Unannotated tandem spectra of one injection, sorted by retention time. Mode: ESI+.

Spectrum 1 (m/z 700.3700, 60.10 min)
341.2083	7
342.2216	18
343.2063	5
364.4199	7
568.8760	13
569.8992	4
679.2147	3
681.8315	12
682.6866	38
683.4988	100

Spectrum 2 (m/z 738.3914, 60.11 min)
120.9650	4
164.0086	7
184.0729	3
266.2840	100
267.2875	88
268.2903	11
292.2989	4
295.3185	3
311.2928	3
695.4969	5

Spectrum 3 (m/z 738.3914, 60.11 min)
400.4608	5
482.6526	6
663.6166	12
664.9086	8
682.8195	8
693.8801	12
695.7277	100
720.1754	11
720.9320	26
721.8479	5

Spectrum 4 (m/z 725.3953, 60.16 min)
363.4146	38
364.4322	100
391.3843	3
608.8947	5
627.8613	5
651.8339	3
669.8004	27
670.8560	15
707.8356	17
708.8398	44

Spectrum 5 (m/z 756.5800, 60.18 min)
95.0855	10
184.0730	11
266.2841	8
267.2874	7
364.2620	12
365.2645	17
366.2670	7
391.3207	48
392.3238	100
393.3270	68

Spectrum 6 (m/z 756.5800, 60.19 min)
364.4193	80
365.4095	100
366.3913	50
391.4796	23
392.4721	47
393.4723	36
394.4601	2
615.7858	23
737.8848	6
738.8213	43

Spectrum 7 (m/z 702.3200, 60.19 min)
265.2523	2
266.2836	3
311.2584	4
313.2740	4
339.2894	100
364.2609	16
702.3202	22

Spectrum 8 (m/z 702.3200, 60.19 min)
340.1324	2
364.4248	100
390.4334	7
392.4684	4
645.7384	2
683.9425	3
684.8025	19

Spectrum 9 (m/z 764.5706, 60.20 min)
184.1603	100
185.1855	18
579.7452	29
584.7794	11
623.8591	31
639.9348	13
665.7518	9
721.7649	29
746.5502	10
747.2256	10

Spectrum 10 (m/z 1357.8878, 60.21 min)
761.7152	15
788.9427	94
789.9574	100
790.9629	45
813.1140	17
814.9612	17
1088.1836	21
1155.2902	32
1216.4028	15
1257.9009	18

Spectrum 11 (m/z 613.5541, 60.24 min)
454.7222	14
468.7135	15
482.7185	17
496.7440	14
510.8643	16
524.7963	14
538.8405	12
557.6324	64
594.8778	100
595.8870	63

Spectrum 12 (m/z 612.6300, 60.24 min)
408.6593	6
468.6627	14
478.7182	5
482.6864	14
496.6886	13
510.7370	17
524.7407	17
538.7839	14
552.7380	6
594.8389	100

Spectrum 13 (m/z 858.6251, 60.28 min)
184.1964	4
195.1485	9
246.1782	67
603.7671	11
673.8903	100
717.9740	10
798.9034	6
800.9043	8
840.1062	8
841.0688	23

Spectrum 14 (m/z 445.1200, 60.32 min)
135.0805	7
300.3253	13
389.2242	100

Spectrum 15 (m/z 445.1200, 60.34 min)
341.2081	4
389.4391	20
429.2547	100
429.9942	3

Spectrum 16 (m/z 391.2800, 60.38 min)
95.1320	86
121.1495	73
131.1020	57
135.1482	94
145.1715	66
149.1650	100
159.1644	61
173.2075	87
187.2334	57
205.2543	64

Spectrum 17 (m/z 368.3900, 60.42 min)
121.1566	10
159.1900	10
173.1800	12
256.3218	18
290.3297	11
306.6906	11
312.3540	100
321.6893	24
327.2422	10
353.4156	56

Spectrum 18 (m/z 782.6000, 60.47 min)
390.4275	58
391.4181	100
392.4276	66
393.4395	16
641.8766	8
723.7183	13
763.8828	10
764.8263	28

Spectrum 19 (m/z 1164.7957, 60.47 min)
531.5504	94
536.5223	31
578.8146	47
597.8896	56
604.7926	28
768.6022	35
781.0032	44
827.0684	39
982.8029	100
1146.9971	57

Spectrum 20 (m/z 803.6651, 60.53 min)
184.1038	100
185.1510	4
412.4378	3
413.3829	4
662.7883	11
679.8536	4
680.7830	8
759.8245	8
760.7506	100
785.8951	38

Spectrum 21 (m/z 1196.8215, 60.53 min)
612.9587	60
711.0310	73
855.0369	41
873.1268	78
981.0319	32
1035.1157	100
1154.2478	43
1161.1659	32
1179.3176	55
1180.0658	49

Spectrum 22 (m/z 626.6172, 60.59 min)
414.6660	4
426.6919	4
482.7930	9
568.8294	17
569.7072	9
570.6711	66
571.5722	4
608.0860	4
608.8695	100
609.7866	9

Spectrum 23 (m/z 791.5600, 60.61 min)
124.9994	3
184.0732	100
185.0768	31
186.0776	21
187.0808	2

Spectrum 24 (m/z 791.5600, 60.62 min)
184.1729	10
185.1540	4
186.1774	4
605.8506	11
606.7930	100
650.8073	3
773.9158	2

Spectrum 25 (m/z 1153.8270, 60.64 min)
543.8724	66
568.8290	46
650.9099	100
667.9607	52
668.8336	96
830.9138	51
898.0961	37
993.1305	55
1089.5909	43
1137.4872	96

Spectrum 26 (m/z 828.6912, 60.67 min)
184.0733	61
185.0770	6
282.2751	3
300.2875	4
309.2789	100
469.0264	2
600.5764	3
648.6285	12

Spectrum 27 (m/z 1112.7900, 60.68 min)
500.6702	40
510.5233	52
526.5227	33
604.3345	57
625.8500	62
726.8386	41
772.9387	31
1011.2863	72
1053.2393	38
1095.3885	100

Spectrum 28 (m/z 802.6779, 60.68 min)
184.1351	28
184.9215	3
493.5220	3
511.5610	3
617.8895	3
640.8517	100
661.8163	18
679.9252	6
759.7761	86
784.9427	7

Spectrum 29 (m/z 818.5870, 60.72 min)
156.1386	5
184.0731	100
185.0769	22
186.0773	19
187.0803	5
373.2384	2

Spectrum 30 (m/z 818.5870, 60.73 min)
184.1408	4
631.7307	3
632.8572	5
633.7968	100
663.6313	15
677.7960	8
759.7251	5
775.8461	5
801.0111	4

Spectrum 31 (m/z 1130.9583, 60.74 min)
522.5893	41
626.9130	75
644.8429	100
806.9899	25
952.1250	21
969.0066	81
970.2220	40
992.1829	33
1019.1744	46
1113.2764	63

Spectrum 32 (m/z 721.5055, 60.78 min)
184.0924	100
185.1737	24
579.7681	12
619.6309	6
663.7332	15
665.6133	7
676.1055	10
702.9229	28
703.8599	15
704.7030	5

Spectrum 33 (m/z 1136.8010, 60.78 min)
283.2643	9
439.7169	18
514.7931	12
553.4229	17
629.8817	16
650.1022	23
650.9894	100
975.0358	85
1058.7030	15
1134.3937	9

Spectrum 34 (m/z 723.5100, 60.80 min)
184.2159	42
621.6853	23
622.7568	38
664.7633	99
667.7795	65
678.0297	35
678.7295	69
704.9158	76
705.8816	100
706.7261	76

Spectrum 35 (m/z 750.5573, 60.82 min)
390.4167	14
609.8784	15
626.8653	9
649.8732	11
663.7443	100
675.6792	13
688.1456	12
693.7277	15
707.8282	42
732.9174	16

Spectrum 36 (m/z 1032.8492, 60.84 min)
422.5184	81
472.4873	36
564.8615	100
565.9840	80
629.8221	60
641.8662	40
684.4717	41
761.8569	48
800.0415	42
1015.3994	40

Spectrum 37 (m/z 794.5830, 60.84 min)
95.0854	12
120.9660	40
146.9817	16
164.0080	42
184.0730	100
229.0521	7
381.0540	7
551.2998	8
631.5664	27
653.5432	24

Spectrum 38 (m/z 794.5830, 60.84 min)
607.8884	9
609.8871	6
632.9646	10
639.8488	7
653.7480	76
670.9785	10
734.7045	7
735.8630	60
751.7668	100
777.0203	18

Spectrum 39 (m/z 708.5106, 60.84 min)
184.0730	33
185.0763	6
186.0772	3
338.3148	2
495.2637	17
551.3279	57
607.3905	100
663.4530	82

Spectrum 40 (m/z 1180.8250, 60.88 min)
566.7896	27
694.9879	100
704.8811	24
857.1410	35
943.4536	25
1016.9879	25
1019.1221	42
1148.9666	28
1162.9645	32
1163.5833	32

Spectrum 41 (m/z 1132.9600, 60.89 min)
202.0805	4
264.2691	18
265.2728	10
292.3000	6
482.9795	4
527.1530	4
551.3073	6
878.8932	4
970.7169	100
971.7165	20

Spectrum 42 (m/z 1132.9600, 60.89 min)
626.8696	14
627.8425	34
628.8451	39
630.9537	8
644.9464	17
645.9459	46
646.9414	34
970.1345	8
971.0261	100
971.9785	61

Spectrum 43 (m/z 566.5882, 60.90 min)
268.0839	23
547.7616	87
548.7761	100
549.8226	10

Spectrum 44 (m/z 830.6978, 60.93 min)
184.0862	100
185.0126	3
646.8259	11
667.9705	2
668.8308	3
669.8752	8
773.9158	2
813.9839	16

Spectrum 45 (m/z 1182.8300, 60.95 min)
578.5226	74
607.0549	31
695.0784	33
696.0076	46
803.5464	24
895.8103	25
1021.1478	64
1095.1284	26
1147.2117	35
1165.2823	100

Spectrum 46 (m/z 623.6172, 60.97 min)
264.2680	39
265.2551	30
282.2783	67
300.2888	62
300.3241	26
301.2935	48
511.2599	100
567.3209	67
604.6459	37
605.6513	67

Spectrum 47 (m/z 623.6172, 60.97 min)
492.7141	2
511.4965	2
564.0765	2
565.7350	100
566.8394	5
567.5219	33
578.7479	3
604.8422	32
605.8069	52
606.8109	16

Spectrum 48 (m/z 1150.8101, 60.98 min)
292.7348	46
522.7643	51
630.7507	51
641.4468	49
664.0840	44
664.9698	52
951.4097	87
989.0602	82
1133.3159	100
1134.3917	48

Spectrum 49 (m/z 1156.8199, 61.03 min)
526.6952	44
652.0056	24
670.8522	100
857.3003	26
875.2999	37
929.5195	24
995.1733	88
995.9984	27
1003.9528	21
1139.1682	83

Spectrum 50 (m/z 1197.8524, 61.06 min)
610.6982	37
637.0486	61
642.5804	69
830.0737	71
848.7533	47
860.8937	37
892.8945	38
1087.2366	44
1168.7701	45
1181.3605	100

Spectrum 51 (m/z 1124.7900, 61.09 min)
482.4284	18
510.4742	16
522.5717	100
538.5341	21
540.5777	22
564.5247	19
622.0389	18
647.9682	12
832.8268	13
1107.3462	41

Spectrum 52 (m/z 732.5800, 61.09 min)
184.1624	23
365.4433	100
366.4417	26
393.4833	60
394.4553	17
418.4702	3
419.5162	4
713.8282	53
714.8369	30

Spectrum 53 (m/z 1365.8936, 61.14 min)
350.6824	28
488.6689	32
676.0873	33
798.3843	27
931.6006	90
983.1125	42
1007.9087	28
1253.5763	100
1274.0364	40
1348.4677	82

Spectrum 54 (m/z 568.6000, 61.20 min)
508.7426	3
522.7975	8
532.7626	11
549.8318	10
550.8093	100
551.7997	7

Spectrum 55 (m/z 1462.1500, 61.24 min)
393.4452	22
590.0410	18
590.8593	19
591.8942	14
730.7739	74
731.8953	100
732.8307	77
981.4241	17
982.2201	33
983.2056	25

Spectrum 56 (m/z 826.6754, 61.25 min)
184.1189	44
185.1667	5
683.9039	5
684.8413	10
685.9139	100
751.0686	3
767.7903	17
769.0809	6
808.9553	26
809.7876	4

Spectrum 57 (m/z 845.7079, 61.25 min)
184.0495	64
184.7855	5
659.8250	10
660.8062	100
661.6118	2
827.9790	10

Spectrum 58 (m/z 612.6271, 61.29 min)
454.6635	17
482.7087	10
496.6795	10
510.7215	6
524.7519	6
538.7966	6
552.8348	8
566.8306	8
578.8614	6
594.8695	100

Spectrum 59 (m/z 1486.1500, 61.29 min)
418.4213	10
589.7936	8
615.8321	15
729.9618	4
730.8032	54
756.7215	100
757.8009	4
978.5967	6
979.2687	10
1007.1096	22

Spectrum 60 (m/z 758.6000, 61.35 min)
184.1549	37
184.8187	5
364.3328	5
390.4775	69
391.4827	100
392.4634	56
420.5002	30
617.8353	10
739.9221	14
740.8695	60

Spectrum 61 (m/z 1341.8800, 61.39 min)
772.9070	32
773.9292	35
774.9396	100
889.2905	21
973.8177	16
1051.3973	14
1139.4689	22
1226.1899	12
1241.1665	13
1324.1461	15

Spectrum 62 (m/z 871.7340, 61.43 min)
184.2033	2
686.7819	100
758.9872	5
760.0387	2
784.8705	4
811.9905	6
812.9226	4
813.9907	4
853.1523	3
854.0203	13

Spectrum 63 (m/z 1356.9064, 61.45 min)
506.8481	13
517.6737	9
744.1876	14
760.8522	40
761.9617	46
788.2495	17
788.9988	100
789.8420	56
1097.0431	11
1339.5280	30

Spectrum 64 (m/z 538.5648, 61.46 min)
239.2824	44
480.6863	9
492.6931	5
502.9612	4
503.6952	20
505.1412	11
508.8202	13
519.6555	6
520.7365	100
521.4881	35

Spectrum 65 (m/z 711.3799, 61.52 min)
340.2099	34
566.8794	10
577.6793	13
586.9135	12
590.8164	11
655.7529	19
665.8065	11
692.9746	68
693.9478	67
694.6027	100

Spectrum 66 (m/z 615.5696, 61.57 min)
414.6718	5
469.7394	5
470.6957	8
484.7147	6
557.7310	8
559.6244	8
579.7336	8
596.8105	66
597.7757	100
598.6295	6

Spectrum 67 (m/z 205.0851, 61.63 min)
95.1070	9
123.0945	9
146.9241	7
149.9927	8
161.1557	10
162.2089	13
164.1326	100
187.2242	29
196.1882	6

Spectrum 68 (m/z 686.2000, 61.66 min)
149.0449	53
221.0841	45
225.0428	47
341.0178	39
343.0161	35
355.0697	46
357.0677	48
359.0284	92
360.0288	59
361.0260	100

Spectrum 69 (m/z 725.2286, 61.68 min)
364.4065	25
667.8533	14
668.7920	25
669.7947	85
679.8534	16
681.6333	52
682.6844	16
689.9020	15
706.8779	100
707.9100	91

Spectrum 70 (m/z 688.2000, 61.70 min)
149.0450	40
221.0841	29
343.0156	40
357.0675	58
359.0324	33
360.0294	41
361.0260	100
362.0258	41
363.0239	39
431.0868	30

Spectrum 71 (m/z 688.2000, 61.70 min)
343.2184	14
356.3145	9
357.2673	17
358.2635	10
359.2690	8
429.2963	16
430.3304	37
431.3081	100
432.2783	71
433.2880	79

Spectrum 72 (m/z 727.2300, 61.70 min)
364.3812	100
365.4138	19
388.4461	20
390.3988	37
596.8884	27
627.6780	61
628.6618	21
670.7860	25
708.8173	36
709.8131	44

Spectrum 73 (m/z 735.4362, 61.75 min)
184.1298	55
322.1169	64
593.7670	55
594.7761	11
637.8734	11
689.6844	44
690.7406	32
716.8938	20
717.9060	42
718.5846	100

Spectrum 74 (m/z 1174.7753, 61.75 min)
1012.9706	100
1014.1234	7

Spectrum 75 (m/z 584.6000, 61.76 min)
548.8323	3
550.8834	2
565.8845	7
566.8471	100
567.8307	7

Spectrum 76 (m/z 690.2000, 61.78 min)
357.2317	11
359.2319	11
430.3078	12
431.2841	43
432.2778	58
433.2772	87
434.2639	46
435.2485	29
633.6828	100
634.6561	27

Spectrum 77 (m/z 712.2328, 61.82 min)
266.2839	13
294.3152	100
295.3188	17
342.3728	3
352.3924	7
355.3790	3
596.5892	2
610.5508	9
652.6786	3
676.6937	3

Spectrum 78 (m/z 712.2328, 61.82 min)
581.8883	22
595.8988	29
610.8937	55
611.7939	22
656.8245	25
667.8698	24
676.9642	97
678.0352	46
694.9584	100
695.9474	56

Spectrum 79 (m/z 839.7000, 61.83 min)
184.1758	100
468.6992	29
469.6967	44
470.7921	7
699.8911	9
700.9124	5
726.9341	6
779.8254	9
780.8025	44
822.0314	40

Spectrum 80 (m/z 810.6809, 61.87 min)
106.9239	3
146.9816	34
184.0732	69
207.9983	11
264.2680	13
587.5941	3
605.5455	8
626.5815	11
627.5888	100
751.5838	37

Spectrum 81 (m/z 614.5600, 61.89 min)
426.6770	15
455.7574	4
468.7973	4
469.6900	14
483.7822	6
579.8177	18
580.8954	4
595.8342	100
596.8142	49
597.7286	16

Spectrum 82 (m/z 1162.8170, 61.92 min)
645.7646	21
657.9969	62
658.9178	96
676.0007	36
677.0205	98
993.9919	20
995.1332	25
1000.9572	100
1145.3816	34
1154.2382	36

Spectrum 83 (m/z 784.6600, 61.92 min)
184.1953	12
390.4426	64
391.4606	98
392.4838	47
420.4927	8
604.8597	9
643.8981	21
725.8395	4
765.9666	11
766.8986	100

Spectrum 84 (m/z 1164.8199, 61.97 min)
430.6819	41
576.7844	40
658.8418	33
660.9529	34
805.1792	65
891.0286	39
944.5219	100
1130.9692	80
1147.3987	67
1148.1088	45

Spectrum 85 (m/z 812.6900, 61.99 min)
184.0925	27
208.1671	6
605.7128	13
627.7344	10
633.0928	6
671.8994	100
700.7688	8
753.8851	10
795.0577	27
795.8126	12

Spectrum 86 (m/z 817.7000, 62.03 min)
184.1110	100
185.1429	12
631.8046	10
632.7825	63
633.8955	2
654.8396	3
655.8655	23
799.2904	2
799.9158	17

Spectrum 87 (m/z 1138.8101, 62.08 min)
540.6882	70
573.7138	47
578.6266	36
596.1256	41
650.5771	74
807.8623	63
815.0636	37
1120.6300	42
1121.3955	100
1130.4689	77

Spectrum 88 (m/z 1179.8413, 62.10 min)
693.9888	71
806.9635	45
838.9270	48
1019.0725	47
1035.2347	44
1066.9574	58
1069.2172	62
1128.4811	49
1162.7489	100
1163.3663	100

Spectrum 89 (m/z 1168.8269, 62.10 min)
582.5685	43
633.0031	22
683.0187	23
845.0437	33
989.1876	17
991.2040	17
1007.0385	98
1057.1429	38
1088.5725	100
1151.3159	51

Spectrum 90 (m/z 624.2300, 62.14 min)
149.0449	38
167.0555	14
221.0842	100
225.0428	63
239.0947	70
281.0511	18
295.1031	77
299.0617	35
313.1138	13
369.1219	34

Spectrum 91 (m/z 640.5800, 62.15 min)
264.2685	100
283.2627	8
292.2998	33
296.3310	26
412.4148	16
464.5187	8
496.5091	21
510.5244	29
524.5398	15
622.6584	8

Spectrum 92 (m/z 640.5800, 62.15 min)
339.4107	11
412.6958	10
496.7343	14
510.7493	17
524.7568	8
584.6902	11
605.7780	27
621.9025	31
622.8899	100
623.7952	35

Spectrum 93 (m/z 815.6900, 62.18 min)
184.1344	100
185.0101	11
186.1878	3
630.7504	4
797.8943	21

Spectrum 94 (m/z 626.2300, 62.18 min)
149.0450	74
221.0843	93
223.0809	46
225.0429	100
226.0427	31
227.0392	44
239.0951	69
241.0920	32
295.1027	28
299.0621	32

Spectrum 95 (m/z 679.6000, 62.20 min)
383.1411	9
384.1437	24
385.1466	16
439.2046	9
440.2072	28
441.2091	28
510.2851	36
511.2885	47
566.3471	42
567.3502	100

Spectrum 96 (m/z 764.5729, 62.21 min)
184.1222	70
467.5188	56
491.5658	100
575.6912	40
579.7379	58
708.8186	22
729.8842	29
745.9465	25
746.9639	60
747.8678	29

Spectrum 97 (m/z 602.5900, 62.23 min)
265.3301	3
282.3459	6
572.7689	15
584.0948	4
584.7906	100
585.7261	2

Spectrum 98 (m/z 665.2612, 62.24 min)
552.6157	11
607.7707	19
608.6464	100
609.6730	61
617.8972	45
618.9530	13
628.9413	12
629.9543	12
646.9053	74
647.8679	43

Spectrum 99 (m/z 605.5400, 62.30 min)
135.1602	7
512.7900	7
530.7567	32
531.7227	14
548.8207	11
549.7628	12
574.8927	13
575.9270	7
586.8376	100
587.8350	64

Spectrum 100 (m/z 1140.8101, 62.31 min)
425.4132	38
556.6387	54
580.6970	33
582.5210	37
979.0370	36
1029.0720	35
1109.4537	30
1123.0620	100
1123.6898	31
1124.3141	46

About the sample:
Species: Homo sapiens
MS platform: LTQ Orbitrap Velos
Sample: time: 12 h; material: primary human airway epithelial cells; method: lipidomics LC-MS/MS positive mode, HSS T3 column, LTQ Orbitrap Velos; treatment: mock infection
Project: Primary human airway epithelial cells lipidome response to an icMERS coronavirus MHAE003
